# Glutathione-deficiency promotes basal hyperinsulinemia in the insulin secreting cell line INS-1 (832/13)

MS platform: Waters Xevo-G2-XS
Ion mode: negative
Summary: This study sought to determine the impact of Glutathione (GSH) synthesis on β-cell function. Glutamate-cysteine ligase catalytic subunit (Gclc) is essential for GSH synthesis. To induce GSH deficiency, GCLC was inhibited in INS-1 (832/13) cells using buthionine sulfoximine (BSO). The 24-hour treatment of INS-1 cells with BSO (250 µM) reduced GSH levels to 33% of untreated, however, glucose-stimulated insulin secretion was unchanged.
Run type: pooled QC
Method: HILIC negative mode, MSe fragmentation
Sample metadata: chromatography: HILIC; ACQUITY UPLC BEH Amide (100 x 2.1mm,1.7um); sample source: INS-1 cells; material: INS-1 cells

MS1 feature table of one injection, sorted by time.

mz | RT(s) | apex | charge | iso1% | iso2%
707.824 | 459 | 6.3e3 | 2 | 58 | -
372.970 | 459 | 5.9e3 | 1 | 22 | -
348.104 | 459 | 4.2e3 | - | - | -
198.982 | 459 | 2.8e3 | - | - | -
620.053 | 460 | 3.3e4 | 1 | 17 | -
248.973 | 460 | 1.2e4 | - | - | -
668.074 | 460 | 7.0e3 | - | - | -
609.082 | 460 | 6.5e3 | 1 | 33 | -
256.237 | 460 | 2.4e3 | - | - | -
661.126 | 460 | 2.2e3 | - | - | -
1008.482 | 461 | 1.7e4 | 2 | 113 | -
913.918 | 461 | 1.6e4 | - | - | -
236.904 | 461 | 1.4e4 | - | - | -
728.177 | 461 | 8.8e3 | 1 | 33 | -
1059.519 | 461 | 7.2e3 | - | - | -
577.010 | 461 | 5.3e3 | - | - | -
252.924 | 461 | 4.0e3 | - | - | -
456.136 | 461 | 3.4e3 | - | - | -
374.846 | 461 | 3.0e3 | - | - | -
470.147 | 461 | 2.8e3 | - | - | -
208.045 | 461 | 2.8e3 | - | - | -
178.841 | 461 | 2.7e3 | - | - | -
624.125 | 461 | 2.6e3 | - | - | -
334.088 | 461 | 2.3e3 | - | - | -
604.070 | 462 | 3.5e4 | - | - | -
629.143 | 462 | 8.3e3 | - | - | -
347.111 | 462 | 6.7e3 | - | - | -
296.869 | 462 | 6.5e3 | - | - | -
762.368 | 462 | 6.3e3 | - | - | -
375.115 | 462 | 6.2e3 | - | - | -
314.878 | 462 | 5.0e3 | - | - | -
392.053 | 462 | 4.9e3 | - | - | -
567.106 | 462 | 4.7e3 | 1 | 37 | -
415.107 | 462 | 4.4e3 | - | - | -
368.059 | 462 | 2.2e3 | - | - | -
234.914 | 463 | 2.8e4 | - | - | -
489.992 | 463 | 2.0e4 | - | - | -
563.120 | 463 | 1.5e4 | 1 | 26 | -
401.013 | 463 | 1.4e4 | - | - | -
583.088 | 463 | 1.1e4 | - | - | -
463.173 | 463 | 7.8e3 | - | - | -
527.118 | 463 | 7.6e3 | - | - | -
294.879 | 463 | 7.0e3 | - | - | -
693.154 | 463 | 5.6e3 | 1 | 40 | -
312.893 | 463 | 5.2e3 | - | - | -
571.109 | 463 | 4.6e3 | - | - | -
585.120 | 463 | 3.9e3 | - | - | -
767.144 | 463 | 3.8e3 | - | - | -
440.098 | 463 | 3.3e3 | - | - | -
235.913 | 463 | 2.9e3 | - | - | -
494.161 | 464 | 1.1e4 | - | - | -
306.077 | 464 | 9.4e3 | - | - | -
482.991 | 464 | 5.2e3 | - | - | -
319.042 | 464 | 4.3e3 | - | - | -
455.190 | 464 | 3.5e3 | - | - | -
285.016 | 464 | 2.4e3 | - | - | -
480.083 | 466 | 3.6e4 | 1 | 22 | -
304.061 | 466 | 3.4e4 | - | - | -
447.061 | 466 | 2.6e4 | - | - | -
272.089 | 466 | 1.9e4 | - | - | -
306.073 | 466 | 1.8e4 | - | - | -
512.572 | 466 | 1.4e4 | - | - | -
558.106 | 466 | 5.8e3 | - | - | -
362.049 | 466 | 3.5e3 | - | - | -
613.114 | 467 | 1.2e4 | - | - | -
418.005 | 467 | 7.7e3 | - | - | -
608.087 | 467 | 3.8e3 | - | - | -
326.184 | 467 | 2.7e3 | - | - | -
402.010 | 468 | 7.1e4 | - | - | -
218.945 | 468 | 3.6e4 | - | - | -
158.924 | 468 | 3.6e4 | - | - | -
176.934 | 468 | 3.0e4 | - | - | -
383.929 | 468 | 1.7e4 | - | - | -
382.945 | 468 | 1.7e4 | - | - | -
325.184 | 468 | 1.6e4 | 1 | 22 | -
415.990 | 468 | 1.3e4 | - | - | -
292.946 | 468 | 1.3e4 | - | - | -
311.168 | 468 | 1.3e4 | - | - | -
621.798 | 468 | 1.3e4 | - | - | -
341.917 | 468 | 1.1e4 | - | - | -
148.964 | 468 | 9.4e3 | - | - | -
256.903 | 468 | 9.1e3 | - | - | -
339.199 | 468 | 6.9e3 | 1 | 27 | -
297.152 | 468 | 5.3e3 | - | - | -
265.149 | 468 | 4.6e3 | - | - | -
275.018 | 468 | 4.1e3 | - | - | -
231.976 | 468 | 3.5e3 | - | - | -
429.995 | 468 | 2.3e3 | - | - | -
1084.874 | 469 | 6.8e4 | 3 | 200 | -
547.943 | 469 | 6.3e4 | 1 | 13 | 15
565.955 | 469 | 4.7e4 | 1 | 15 | 7
516.971 | 469 | 4.5e4 | 1 | 24 | -
487.976 | 469 | 4.3e4 | 1 | 11 | -
1012.988 | 469 | 4.3e4 | - | - | -
263.475 | 469 | 4.2e4 | - | - | -
201.025 | 469 | 3.2e4 | 1 | 19 | 14
606.074 | 469 | 3.1e4 | - | - | -
1034.966 | 469 | 3.1e4 | 1 | 27 | 16
1154.041 | 469 | 2.4e4 | 2 | 69 | -
134.046 | 469 | 1.5e4 | - | - | -
